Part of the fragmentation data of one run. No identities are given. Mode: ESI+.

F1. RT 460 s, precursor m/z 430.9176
mzs <- c(226.952, 158.966, 429.317, 300.232, 428.317, 176.157, 230.156, 299.242, 235.140, 93.071)
intensities <- c(1000, 320, 304, 252, 243, 240, 214, 207, 204, 201)

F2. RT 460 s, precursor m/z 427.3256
mzs <- c(109.065, 299.236, 121.101, 175.149, 97.063, 133.103, 189.160, 281.222, 239.179, 200.152)
intensities <- c(1000, 577, 548, 426, 388, 298, 295, 285, 231, 221)

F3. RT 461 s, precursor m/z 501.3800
mzs <- c(501.376, 158.964, 328.152, 387.250, 226.953, 268.123, 373.202, 211.096, 305.154, 469.967)
intensities <- c(1000, 206, 101, 81, 78, 78, 77, 75, 75, 72)

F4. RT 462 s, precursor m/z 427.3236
mzs <- c(109.064, 175.147, 299.236, 121.100, 123.078, 253.194, 191.142, 187.148, 203.179, 177.130)
intensities <- c(1000, 527, 483, 481, 272, 252, 247, 229, 224, 219)

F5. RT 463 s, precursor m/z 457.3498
mzs <- c(457.353, 441.346, 121.099, 211.151, 414.247, 163.106, 105.070, 331.217, 273.073, 404.254)
intensities <- c(1000, 162, 159, 159, 153, 148, 145, 145, 142, 137)

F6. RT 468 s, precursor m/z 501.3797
mzs <- c(501.378, 226.947, 223.124, 158.963, 372.173, 193.067, 340.242, 439.241, 358.239, 387.204)
intensities <- c(1000, 234, 208, 190, 187, 178, 169, 163, 160, 160)

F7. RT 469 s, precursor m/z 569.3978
mzs <- c(569.394, 226.944, 158.966, 209.073, 539.374, 538.353, 147.108, 188.080, 289.137, 298.886)
intensities <- c(1000, 245, 226, 218, 202, 172, 169, 161, 151, 148)

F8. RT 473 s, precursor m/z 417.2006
mzs <- c(349.212, 261.180, 351.205, 415.328, 350.205, 117.067, 213.025, 169.081, 348.023, 334.243)
intensities <- c(1000, 204, 187, 184, 173, 170, 168, 159, 154, 137)

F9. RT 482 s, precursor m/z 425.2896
mzs <- c(425.290, 245.201, 149.122, 133.045, 359.220, 158.962, 95.087, 237.111, 288.162, 194.961)
intensities <- c(1000, 206, 184, 181, 181, 174, 171, 171, 171, 168)

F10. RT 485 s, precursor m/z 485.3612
mzs <- c(485.362, 482.274, 158.961, 420.370, 466.294, 263.926, 200.953, 446.322, 198.119, 251.179)
intensities <- c(1000, 162, 147, 145, 145, 133, 130, 110, 98, 92)

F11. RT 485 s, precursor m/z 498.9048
mzs <- c(158.964, 226.949, 393.258, 430.368, 132.984, 389.203, 405.311, 318.132, 451.361, 189.018)
intensities <- c(1000, 227, 175, 147, 137, 137, 135, 127, 127, 125)

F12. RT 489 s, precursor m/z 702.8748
mzs <- c(659.283, 660.286, 226.950, 661.288, 362.925, 662.273, 158.962, 294.950, 658.050, 173.079)
intensities <- c(1000, 339, 241, 145, 81, 72, 53, 53, 53, 52)

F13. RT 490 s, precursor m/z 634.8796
mzs <- c(581.241, 582.246, 525.180, 393.084, 158.962, 226.950, 526.197, 526.168, 288.920, 561.252)
intensities <- c(1000, 272, 250, 197, 125, 106, 98, 74, 59, 58)

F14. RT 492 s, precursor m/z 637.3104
mzs <- c(581.243, 637.306, 525.178, 582.247, 226.950, 393.087, 562.218, 337.020, 552.267, 635.265)
intensities <- c(1000, 370, 204, 184, 158, 151, 103, 99, 72, 72)

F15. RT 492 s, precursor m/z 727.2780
mzs <- c(659.285, 660.283, 197.128, 504.857, 158.966, 301.231, 693.211, 528.867, 661.296, 304.893)
intensities <- c(1000, 223, 159, 149, 137, 130, 130, 127, 120, 117)

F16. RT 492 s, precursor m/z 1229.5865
mzs <- c(593.273, 594.277, 226.949, 515.877, 1081.307, 727.249, 906.312, 994.222, 423.099, 519.617)
intensities <- c(1000, 373, 234, 162, 162, 145, 142, 140, 127, 124)

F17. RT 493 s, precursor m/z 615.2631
mzs <- c(539.236, 540.241, 541.245, 495.062, 533.310, 305.161, 477.256, 529.563, 534.329, 408.888)
intensities <- c(1000, 491, 229, 203, 193, 119, 112, 108, 104, 102)

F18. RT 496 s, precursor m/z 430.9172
mzs <- c(158.963, 226.952, 428.339, 217.039, 429.357, 90.973, 187.151, 286.905, 243.067, 286.231)
intensities <- c(1000, 366, 214, 202, 177, 173, 167, 161, 158, 145)

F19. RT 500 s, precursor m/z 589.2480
mzs <- c(589.243, 587.226, 545.249, 543.243, 513.232, 544.242, 527.222, 483.219, 514.230, 533.264)
intensities <- c(1000, 530, 141, 108, 104, 94, 84, 67, 63, 56)

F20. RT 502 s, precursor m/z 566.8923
mzs <- c(226.952, 430.921, 362.926, 334.274, 565.358, 249.103, 363.938, 353.059, 282.152, 352.211)
intensities <- c(1000, 243, 237, 206, 191, 178, 166, 157, 154, 148)

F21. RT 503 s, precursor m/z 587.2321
mzs <- c(587.232, 543.245, 244.982, 577.563, 470.205, 226.950, 333.158, 200.947, 559.214, 513.214)
intensities <- c(1000, 333, 247, 247, 239, 231, 231, 227, 227, 220)

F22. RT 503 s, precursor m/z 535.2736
mzs <- c(535.270, 175.954, 143.020, 433.201, 304.918, 495.338, 243.928, 417.303, 432.344, 221.945)
intensities <- c(1000, 132, 126, 126, 118, 112, 107, 107, 107, 103)

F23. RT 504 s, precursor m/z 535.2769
mzs <- c(194.938, 294.114, 226.956, 508.231, 517.307, 414.175, 314.843, 533.350, 176.068, 173.075)
intensities <- c(1000, 869, 797, 762, 678, 666, 643, 643, 631, 619)

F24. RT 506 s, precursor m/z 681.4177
mzs <- c(681.417, 226.958, 664.412, 527.312, 458.298, 211.143, 528.316, 434.256, 113.093, 304.912)
intensities <- c(1000, 221, 175, 173, 165, 136, 134, 130, 123, 121)

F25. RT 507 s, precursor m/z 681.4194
mzs <- c(622.392, 527.300, 603.379, 528.325, 621.396, 468.293, 120.086, 604.386, 467.326, 327.225)
intensities <- c(1000, 937, 822, 750, 708, 646, 614, 604, 593, 573)

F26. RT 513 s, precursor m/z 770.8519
mzs <- c(226.949, 362.932, 274.182, 385.248, 125.095, 173.038, 522.862, 433.152, 515.326, 430.917)
intensities <- c(1000, 344, 237, 215, 208, 204, 204, 197, 197, 190)

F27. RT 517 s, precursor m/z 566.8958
mzs <- c(226.953, 158.967, 313.185, 206.069, 219.170, 160.037, 107.081, 436.912, 294.937, 498.296)
intensities <- c(1000, 450, 194, 171, 168, 165, 162, 159, 153, 132)

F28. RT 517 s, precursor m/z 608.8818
mzs <- c(200.952, 158.961, 226.950, 336.930, 338.944, 135.007, 363.926, 455.914, 433.914, 352.909)
intensities <- c(1000, 225, 183, 162, 143, 124, 124, 124, 110, 103)

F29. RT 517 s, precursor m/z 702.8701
mzs <- c(226.950, 362.924, 363.937, 294.940, 699.483, 635.265, 339.281, 472.880, 339.171, 555.165)
intensities <- c(1000, 513, 359, 316, 276, 263, 197, 181, 178, 174)

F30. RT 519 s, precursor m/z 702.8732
mzs <- c(226.953, 227.950, 362.923, 158.967, 176.977, 136.082, 358.306, 294.934, 191.146, 228.955)
intensities <- c(1000, 301, 266, 244, 214, 197, 162, 153, 151, 151)

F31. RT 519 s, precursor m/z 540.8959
mzs <- c(200.954, 226.947, 539.331, 466.337, 267.103, 207.058, 209.074, 423.308, 310.935, 472.291)
intensities <- c(1000, 424, 168, 165, 152, 143, 140, 134, 125, 125)

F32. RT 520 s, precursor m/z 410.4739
mzs <- c(410.470, 243.284, 186.224, 205.949, 214.250, 344.225, 173.012, 111.002, 281.159, 129.988)
intensities <- c(1000, 102, 65, 56, 56, 56, 53, 51, 50, 49)

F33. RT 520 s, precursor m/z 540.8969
mzs <- c(200.950, 226.946, 336.927, 135.002, 108.053, 460.881, 501.308, 201.950, 210.902, 385.232)
intensities <- c(1000, 277, 186, 181, 148, 140, 129, 123, 123, 123)

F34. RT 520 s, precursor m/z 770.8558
mzs <- c(226.952, 430.920, 297.169, 385.247, 371.229, 452.871, 615.871, 404.910, 386.220, 362.933)
intensities <- c(1000, 354, 190, 187, 181, 169, 169, 166, 163, 160)

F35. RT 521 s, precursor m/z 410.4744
mzs <- c(410.473, 292.039, 96.091, 372.174, 159.190, 160.189, 242.285, 157.101, 214.252, 301.215)
intensities <- c(1000, 80, 69, 68, 67, 64, 63, 60, 57, 56)

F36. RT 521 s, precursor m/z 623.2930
mzs <- c(623.288, 545.253, 605.275, 226.954, 546.256, 422.254, 606.278, 214.112, 200.953, 309.201)
intensities <- c(1000, 747, 739, 399, 228, 196, 191, 176, 154, 149)

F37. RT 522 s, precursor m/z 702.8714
mzs <- c(226.953, 362.924, 430.911, 294.936, 158.964, 541.846, 276.247, 567.853, 362.963, 399.313)
intensities <- c(1000, 270, 257, 231, 201, 136, 134, 124, 121, 121)

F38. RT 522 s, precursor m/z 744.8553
mzs <- c(385.231, 200.949, 336.929, 226.952, 386.245, 430.915, 294.948, 640.832, 158.963, 650.886)
intensities <- c(1000, 609, 417, 259, 239, 215, 212, 205, 202, 199)

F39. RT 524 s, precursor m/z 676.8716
mzs <- c(200.954, 336.929, 108.006, 404.919, 355.183, 226.950, 514.906, 361.281, 378.927, 642.938)
intensities <- c(1000, 560, 236, 236, 233, 220, 214, 176, 176, 167)

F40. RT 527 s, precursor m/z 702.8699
mzs <- c(226.950, 362.926, 294.938, 158.960, 519.040, 498.902, 393.335, 635.267, 701.355, 349.227)
intensities <- c(1000, 311, 185, 151, 127, 125, 120, 110, 108, 98)

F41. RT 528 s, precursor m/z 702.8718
mzs <- c(226.951, 362.927, 294.944, 430.908, 430.943, 476.872, 158.969, 360.882, 498.397, 633.839)
intensities <- c(1000, 374, 182, 171, 164, 122, 117, 117, 117, 117)

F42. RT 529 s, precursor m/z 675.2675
mzs <- c(200.950, 675.262, 407.136, 336.927, 404.914, 673.505, 158.964, 247.123, 411.124, 281.105)
intensities <- c(1000, 531, 476, 428, 425, 363, 337, 319, 242, 234)

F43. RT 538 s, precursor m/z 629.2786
mzs <- c(629.275, 373.215, 357.151, 387.252, 495.437, 352.936, 627.421, 353.920, 472.894, 613.392)
intensities <- c(1000, 169, 161, 146, 146, 130, 130, 123, 123, 120)

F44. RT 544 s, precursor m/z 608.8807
mzs <- c(607.290, 200.951, 548.272, 547.266, 336.921, 547.531, 579.289, 268.943, 362.884, 459.193)
intensities <- c(1000, 825, 411, 406, 216, 124, 114, 107, 105, 105)

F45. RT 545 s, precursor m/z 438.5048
mzs <- c(438.501, 113.132, 268.028, 436.313, 184.891, 301.252, 173.077, 211.148, 434.876)
intensities <- c(1000, 149, 141, 141, 113, 113, 110, 102, 102)

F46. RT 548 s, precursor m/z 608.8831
mzs <- c(200.953, 607.288, 336.926, 268.940, 548.280, 153.063, 308.194, 362.917, 226.951, 294.933)
intensities <- c(1000, 241, 188, 158, 155, 153, 138, 118, 116, 112)

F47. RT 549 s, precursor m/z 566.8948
mzs <- c(226.951, 158.963, 145.096, 294.939, 199.151, 197.143, 158.109, 282.192, 171.116, 176.975)
intensities <- c(1000, 431, 165, 160, 152, 113, 106, 106, 104, 103)

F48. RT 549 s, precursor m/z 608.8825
mzs <- c(200.953, 226.948, 607.286, 268.941, 336.926, 201.957, 438.512, 259.134, 287.152, 337.948)
intensities <- c(1000, 225, 207, 193, 163, 120, 103, 101, 101, 99)

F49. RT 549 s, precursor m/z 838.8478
mzs <- c(430.914, 226.951, 362.926, 498.901, 294.941, 404.919, 413.308, 385.256, 567.074, 651.870)
intensities <- c(1000, 925, 682, 387, 321, 180, 174, 165, 159, 156)

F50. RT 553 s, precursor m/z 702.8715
mzs <- c(226.949, 360.325, 361.323, 294.938, 362.324, 362.927, 158.963, 498.916, 403.276, 499.925)
intensities <- c(1000, 288, 275, 243, 242, 192, 114, 113, 100, 95)

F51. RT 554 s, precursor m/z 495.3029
mzs <- c(495.300, 158.963, 226.950, 360.333, 200.955, 152.156, 320.180, 434.246, 290.931, 261.184)
intensities <- c(1000, 169, 117, 62, 54, 49, 49, 49, 42, 35)

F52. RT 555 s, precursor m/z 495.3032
mzs <- c(495.297, 158.965, 226.950, 357.172, 329.881, 179.069, 327.143, 493.226, 349.231, 110.063)
intensities <- c(1000, 161, 121, 105, 92, 83, 73, 73, 72, 70)

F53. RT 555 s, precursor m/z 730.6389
mzs <- c(393.296, 394.299, 226.948, 395.294, 420.891, 687.255, 488.829, 585.465, 360.172, 360.319)
intensities <- c(1000, 184, 114, 94, 72, 67, 62, 60, 59, 56)

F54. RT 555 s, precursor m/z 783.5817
mzs <- c(393.295, 413.263, 394.298, 414.267, 415.277, 378.904, 514.883, 439.501, 592.580, 200.956)
intensities <- c(1000, 630, 280, 167, 112, 110, 106, 105, 85, 82)

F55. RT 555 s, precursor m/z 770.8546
mzs <- c(226.951, 362.926, 430.915, 498.893, 294.937, 399.195, 414.256, 624.897, 400.269, 258.156)
intensities <- c(1000, 577, 338, 158, 128, 124, 124, 118, 113, 111)

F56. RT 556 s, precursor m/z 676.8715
mzs <- c(336.924, 200.952, 404.917, 472.897, 540.889, 265.957, 560.582, 388.930, 674.922, 389.837)
intensities <- c(1000, 503, 416, 282, 282, 266, 240, 234, 211, 195)

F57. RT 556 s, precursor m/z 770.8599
mzs <- c(226.948, 430.917, 362.923, 294.939, 413.263, 158.963, 429.227, 335.164, 502.898, 378.332)
intensities <- c(1000, 531, 504, 333, 257, 230, 176, 174, 166, 156)

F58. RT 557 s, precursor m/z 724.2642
mzs <- c(683.223, 685.221, 684.229, 226.952, 686.230, 158.957, 540.875, 200.950, 609.882, 522.336)
intensities <- c(1000, 744, 470, 426, 288, 233, 214, 167, 149, 137)

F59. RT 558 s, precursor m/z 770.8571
mzs <- c(226.950, 430.909, 362.926, 294.941, 326.895, 413.277, 244.973, 285.107, 347.156, 431.347)
intensities <- c(1000, 307, 293, 171, 105, 105, 94, 81, 81, 76)

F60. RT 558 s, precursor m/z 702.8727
mzs <- c(226.951, 362.925, 430.914, 158.965, 294.936, 381.253, 498.935, 375.944, 227.949, 235.133)
intensities <- c(1000, 294, 178, 153, 128, 112, 93, 84, 76, 76)

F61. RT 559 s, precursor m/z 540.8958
mzs <- c(200.953, 226.947, 265.956, 174.948, 295.154, 337.095, 292.885, 269.956, 520.587, 179.101)
intensities <- c(1000, 318, 227, 201, 169, 162, 156, 136, 136, 133)

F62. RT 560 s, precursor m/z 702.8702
mzs <- c(226.950, 362.924, 430.916, 158.962, 294.936, 363.925, 581.447, 491.415, 341.288, 521.874)
intensities <- c(1000, 226, 181, 148, 74, 66, 65, 57, 53, 53)

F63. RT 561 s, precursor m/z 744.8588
mzs <- c(404.907, 472.903, 540.897, 336.926, 226.949, 362.922, 200.955, 294.943, 608.888, 427.338)
intensities <- c(1000, 814, 591, 559, 336, 299, 255, 248, 245, 223)

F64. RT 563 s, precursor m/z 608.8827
mzs <- c(200.952, 336.929, 226.950, 216.928, 295.152, 201.954, 473.919, 437.262, 577.171, 197.076)
intensities <- c(1000, 217, 125, 115, 105, 100, 99, 96, 92, 86)

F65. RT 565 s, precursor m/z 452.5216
mzs <- c(452.519, 158.965, 450.225, 242.299, 171.011, 421.224, 243.285, 160.961, 187.983, 318.201)
intensities <- c(1000, 222, 144, 123, 105, 105, 103, 94, 94, 84)

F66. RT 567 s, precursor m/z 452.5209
mzs <- c(452.519, 90.981, 200.950, 319.239, 189.022, 270.924, 249.110, 413.264, 328.977, 382.162)
intensities <- c(1000, 127, 107, 105, 98, 93, 81, 76, 74, 69)

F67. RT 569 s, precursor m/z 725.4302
mzs <- c(379.186, 439.207, 397.200, 499.227, 158.962, 440.190, 226.951, 457.208, 440.221, 380.199)
intensities <- c(1000, 643, 458, 364, 326, 326, 317, 298, 279, 270)

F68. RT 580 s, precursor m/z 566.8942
mzs <- c(226.952, 158.963, 294.940, 227.955, 564.605, 362.924, 228.950, 212.968, 159.967, 430.951)
intensities <- c(1000, 433, 104, 96, 73, 72, 62, 52, 51, 50)

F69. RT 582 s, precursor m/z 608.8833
mzs <- c(200.952, 336.925, 158.965, 404.916, 226.954, 401.953, 337.918, 367.282, 268.964, 380.908)
intensities <- c(1000, 716, 242, 234, 199, 142, 127, 127, 122, 122)

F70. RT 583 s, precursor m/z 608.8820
mzs <- c(336.927, 200.949, 226.950, 404.908, 337.930, 362.931, 605.420, 472.905, 338.953, 606.366)
intensities <- c(1000, 430, 339, 195, 162, 154, 148, 136, 132, 122)

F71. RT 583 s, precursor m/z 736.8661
mzs <- c(226.951, 158.962, 362.921, 430.915, 498.906, 566.887, 394.883, 420.875, 467.535, 353.941)
intensities <- c(1000, 347, 339, 326, 280, 259, 218, 205, 184, 166)

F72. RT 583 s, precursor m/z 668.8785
mzs <- c(226.950, 430.913, 362.926, 158.960, 566.893, 462.881, 666.678, 461.270, 531.048, 297.176)
intensities <- c(1000, 463, 335, 319, 248, 215, 208, 186, 182, 179)

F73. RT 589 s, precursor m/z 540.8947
mzs <- c(200.951, 282.281, 226.954, 252.882, 407.187, 265.964, 520.547, 270.971, 539.339, 133.977)
intensities <- c(1000, 160, 157, 134, 125, 115, 115, 113, 108, 100)

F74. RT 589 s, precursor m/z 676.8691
mzs <- c(336.925, 226.951, 404.915, 200.950, 540.877, 472.899, 158.966, 430.914, 379.216, 184.971)
intensities <- c(1000, 395, 327, 306, 282, 271, 225, 172, 151, 144)

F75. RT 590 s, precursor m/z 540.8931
mzs <- c(200.952, 226.948, 158.969, 309.758, 336.919, 105.058, 375.155, 471.000, 90.975, 162.946)
intensities <- c(1000, 220, 112, 99, 88, 85, 83, 83, 82, 82)

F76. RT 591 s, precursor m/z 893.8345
mzs <- c(226.951, 362.930, 430.915, 472.906, 412.217, 401.961, 243.934, 158.964, 624.820, 336.950)
intensities <- c(1000, 389, 347, 319, 274, 222, 219, 208, 198, 194)

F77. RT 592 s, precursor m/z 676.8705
mzs <- c(336.931, 404.911, 226.950, 472.903, 200.954, 405.918, 540.886, 401.937, 265.958, 270.980)
intensities <- c(1000, 697, 620, 495, 455, 397, 374, 347, 316, 310)

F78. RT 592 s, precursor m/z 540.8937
mzs <- c(200.953, 158.964, 268.936, 132.985, 255.123, 538.840, 200.993, 310.928, 135.001, 282.307)
intensities <- c(1000, 357, 311, 172, 169, 164, 150, 150, 142, 139)

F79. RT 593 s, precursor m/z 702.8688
mzs <- c(226.951, 362.925, 430.910, 294.937, 158.963, 363.929, 295.949, 131.857, 227.948, 466.534)
intensities <- c(1000, 310, 161, 147, 133, 111, 61, 56, 56, 46)

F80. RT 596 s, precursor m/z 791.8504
mzs <- c(226.950, 362.924, 634.893, 158.963, 200.951, 379.925, 447.912, 336.916, 404.325, 430.912)
intensities <- c(1000, 356, 294, 283, 185, 182, 157, 151, 151, 151)

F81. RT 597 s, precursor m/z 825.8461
mzs <- c(226.951, 556.865, 158.959, 430.905, 472.877, 294.939, 692.828, 485.878, 469.346, 336.932)
intensities <- c(1000, 425, 373, 324, 306, 257, 240, 185, 176, 173)

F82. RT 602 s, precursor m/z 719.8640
mzs <- c(226.952, 310.926, 336.917, 174.939, 243.938, 362.925, 378.911, 472.905, 294.938, 233.182)
intensities <- c(1000, 272, 257, 231, 209, 192, 180, 166, 151, 144)

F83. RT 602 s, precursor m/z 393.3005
mzs <- c(174.134, 280.226, 190.985, 129.990, 317.167, 364.176, 250.146, 331.249, 226.951, 322.248)
intensities <- c(1000, 1000, 831, 797, 780, 780, 695, 678, 661, 661)

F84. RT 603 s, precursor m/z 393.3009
mzs <- c(186.895, 189.092, 226.945, 150.022, 393.307, 179.013, 134.095, 180.984)
intensities <- c(1000, 923, 885, 808, 731, 712, 673, 635)

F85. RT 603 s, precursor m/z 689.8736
mzs <- c(226.949, 352.890, 370.956, 336.927, 294.937, 488.866, 540.886, 466.525, 498.893, 267.165)
intensities <- c(1000, 336, 204, 194, 188, 185, 185, 182, 179, 176)

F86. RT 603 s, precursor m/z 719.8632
mzs <- c(226.951, 378.909, 243.939, 299.131, 310.933, 311.927, 336.924, 430.916, 379.935, 355.230)
intensities <- c(1000, 438, 353, 281, 225, 223, 188, 188, 167, 156)

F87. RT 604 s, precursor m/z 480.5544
mzs <- c(135.002, 217.945, 226.951, 478.805, 173.022, 283.021, 158.971, 289.161, 349.243, 309.091)
intensities <- c(1000, 916, 916, 889, 750, 750, 736, 653, 625, 611)

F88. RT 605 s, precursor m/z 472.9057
mzs <- c(200.950, 471.335, 337.164, 197.977, 130.990, 302.205, 120.082, 135.003, 246.073, 159.964)
intensities <- c(1000, 196, 151, 149, 140, 140, 137, 137, 137, 135)

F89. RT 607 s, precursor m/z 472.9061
mzs <- c(200.947, 135.003, 226.958, 471.320, 434.374, 197.957, 242.922, 130.994, 407.213, 200.058)
intensities <- c(1000, 267, 184, 159, 144, 139, 136, 126, 123, 121)

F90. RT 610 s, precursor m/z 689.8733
mzs <- c(226.948, 158.962, 430.914, 362.928, 404.907, 420.879, 608.867, 421.896, 488.884, 275.186)
intensities <- c(1000, 461, 404, 354, 276, 276, 266, 235, 219, 207)

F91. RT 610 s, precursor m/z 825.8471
mzs <- c(226.948, 556.872, 362.916, 158.966, 404.916, 608.862, 624.843, 722.851, 634.861, 625.865)
intensities <- c(1000, 264, 243, 240, 237, 192, 179, 176, 170, 167)

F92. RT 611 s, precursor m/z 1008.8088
mzs <- c(226.950, 362.927, 158.962, 301.223, 430.915, 446.872, 498.901, 770.847, 634.851, 626.863)
intensities <- c(1000, 355, 247, 187, 169, 163, 163, 160, 157, 145)

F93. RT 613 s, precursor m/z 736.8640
mzs <- c(226.950, 362.926, 430.917, 498.911, 480.553, 200.954, 395.894, 413.271, 465.214, 706.431)
intensities <- c(1000, 487, 447, 444, 248, 205, 199, 193, 182, 179)

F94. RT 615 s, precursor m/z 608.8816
mzs <- c(200.952, 158.960, 226.953, 265.960, 270.987, 336.927, 394.297, 605.410, 201.960, 244.986)
intensities <- c(1000, 298, 243, 169, 165, 165, 147, 139, 133, 121)

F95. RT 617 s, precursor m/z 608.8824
mzs <- c(336.926, 200.953, 265.962, 404.916, 362.931, 226.950, 227.952, 333.958, 430.916, 197.968)
intensities <- c(1000, 796, 710, 596, 503, 424, 309, 217, 213, 207)

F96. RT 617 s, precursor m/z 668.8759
mzs <- c(226.948, 362.926, 430.908, 158.970, 294.929, 498.900, 173.052, 390.218, 583.881, 243.941)
intensities <- c(1000, 646, 356, 255, 246, 232, 165, 162, 162, 151)

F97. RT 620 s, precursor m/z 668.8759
mzs <- c(226.952, 362.926, 430.918, 498.902, 566.886, 294.946, 227.958, 363.949, 468.888, 556.892)
intensities <- c(1000, 447, 395, 262, 187, 179, 174, 164, 156, 143)

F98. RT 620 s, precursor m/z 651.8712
mzs <- c(226.951, 242.926, 158.961, 265.960, 243.943, 310.921, 200.955, 123.050, 649.432, 239.964)
intensities <- c(1000, 564, 477, 448, 288, 270, 251, 201, 201, 198)

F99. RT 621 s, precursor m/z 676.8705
mzs <- c(336.929, 404.917, 362.929, 226.950, 472.900, 200.953, 242.931, 268.962, 363.959, 270.984)
intensities <- c(1000, 739, 497, 382, 298, 296, 285, 196, 183, 167)

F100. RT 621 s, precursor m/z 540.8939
mzs <- c(200.953, 270.985, 336.967, 174.956, 228.960, 135.013, 243.951, 226.953, 472.350, 158.959)
intensities <- c(1000, 173, 167, 159, 156, 153, 148, 142, 140, 134)

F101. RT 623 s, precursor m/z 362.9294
mzs <- c(158.963, 90.977, 226.956, 121.101, 241.062, 230.096, 240.092, 227.961, 205.005, 299.171)
intensities <- c(1000, 391, 236, 157, 134, 132, 132, 124, 122, 114)

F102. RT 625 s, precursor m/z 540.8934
mzs <- c(200.952, 158.963, 226.947, 265.963, 130.998, 129.985, 539.361, 307.102, 499.356, 383.150)
intensities <- c(1000, 486, 277, 170, 161, 151, 151, 144, 133, 128)

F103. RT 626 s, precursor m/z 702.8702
mzs <- c(226.951, 362.929, 430.913, 158.964, 294.938, 227.952, 375.255, 363.925, 136.966, 210.128)
intensities <- c(1000, 365, 187, 141, 123, 111, 55, 44, 37, 37)

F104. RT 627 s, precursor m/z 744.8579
mzs <- c(226.949, 404.918, 472.903, 608.884, 336.922, 540.883, 469.922, 430.914, 480.544, 362.932)
intensities <- c(1000, 576, 503, 470, 460, 421, 280, 240, 220, 211)

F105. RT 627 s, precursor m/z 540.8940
mzs <- c(200.951, 226.949, 158.971, 266.980, 221.969, 197.975, 330.992, 488.324, 129.983, 172.983)
intensities <- c(1000, 490, 238, 141, 139, 131, 129, 129, 124, 124)

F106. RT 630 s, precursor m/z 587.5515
mzs <- c(587.552, 226.952, 430.925, 153.058, 341.993, 309.107, 551.357, 403.220, 430.888, 158.967)
intensities <- c(1000, 746, 156, 123, 123, 121, 119, 113, 111, 109)

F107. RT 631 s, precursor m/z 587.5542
mzs <- c(226.949, 243.941, 200.946, 323.134, 356.874, 421.221, 249.116, 553.846, 540.909, 158.957)
intensities <- c(1000, 814, 507, 386, 379, 379, 371, 371, 357, 350)

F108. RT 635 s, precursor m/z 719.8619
mzs <- c(226.997, 243.987, 363.002, 242.975, 158.998, 200.991, 587.660, 336.989, 266.016, 169.071)
intensities <- c(1000, 454, 356, 323, 321, 267, 220, 208, 190, 187)

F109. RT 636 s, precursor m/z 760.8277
mzs <- c(226.995, 494.660, 228.008, 295.000, 336.999, 430.999, 351.302, 362.998, 495.663, 268.984)
intensities <- c(1000, 454, 288, 251, 219, 211, 198, 193, 193, 185)

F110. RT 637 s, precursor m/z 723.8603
mzs <- c(226.973, 265.989, 720.513, 404.956, 703.545, 385.948, 453.923, 294.960, 375.305, 285.171)
intensities <- c(1000, 256, 181, 178, 161, 155, 152, 147, 147, 144)

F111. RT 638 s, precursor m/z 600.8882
mzs <- c(226.951, 430.915, 362.926, 158.967, 243.940, 599.351, 200.956, 556.983, 557.260, 553.381)
intensities <- c(1000, 562, 348, 211, 182, 118, 117, 117, 117, 115)

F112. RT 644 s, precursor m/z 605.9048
mzs <- c(200.951, 265.962, 226.947, 129.986, 158.958, 301.900, 121.065, 132.990, 587.521, 198.973)
intensities <- c(1000, 394, 298, 214, 149, 147, 140, 138, 130, 128)

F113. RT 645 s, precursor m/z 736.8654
mzs <- c(226.951, 362.927, 430.911, 566.885, 494.575, 158.966, 135.062, 397.226, 702.857, 636.878)
intensities <- c(1000, 507, 389, 361, 336, 283, 188, 185, 177, 171)

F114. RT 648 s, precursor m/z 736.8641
mzs <- c(226.949, 430.907, 566.882, 158.962, 362.920, 394.878, 464.895, 702.865, 285.022, 431.902)
intensities <- c(1000, 451, 314, 266, 223, 220, 182, 154, 147, 139)

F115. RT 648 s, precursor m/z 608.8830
mzs <- c(336.925, 226.949, 404.912, 200.953, 265.960, 498.899, 446.913, 447.925, 606.299, 472.898)
intensities <- c(1000, 847, 801, 736, 583, 255, 224, 224, 209, 190)

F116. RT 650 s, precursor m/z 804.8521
mzs <- c(226.950, 158.963, 362.919, 430.909, 634.863, 498.894, 529.895, 702.845, 536.890, 801.544)
intensities <- c(1000, 548, 396, 393, 334, 263, 195, 192, 183, 177)

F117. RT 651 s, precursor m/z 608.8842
mzs <- c(336.927, 200.950, 226.953, 401.934, 265.963, 472.891, 404.913, 430.917, 268.956, 362.923)
intensities <- c(1000, 748, 358, 350, 347, 307, 304, 295, 215, 209)

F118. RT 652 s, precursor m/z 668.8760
mzs <- c(226.950, 362.921, 430.910, 294.933, 158.964, 566.879, 629.357, 227.960, 336.927, 634.876)
intensities <- c(1000, 702, 425, 319, 251, 194, 176, 166, 161, 161)

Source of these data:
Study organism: Scleractinia
MS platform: maXis
Study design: Scrapings from autonomous reef monitoring structures (ARMS) deployed around Papua New Guinea along a known pH gradient were profiled by LC-MS. The study aims to relate the metabolomes of the reef communities to the pH gradient.
Preparation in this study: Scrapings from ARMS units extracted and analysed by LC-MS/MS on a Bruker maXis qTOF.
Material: ARMS unit scrapings
Method: maXis qTOF LC-MS
Setting: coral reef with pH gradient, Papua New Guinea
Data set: Papua New Guinea pH gradient ARMS
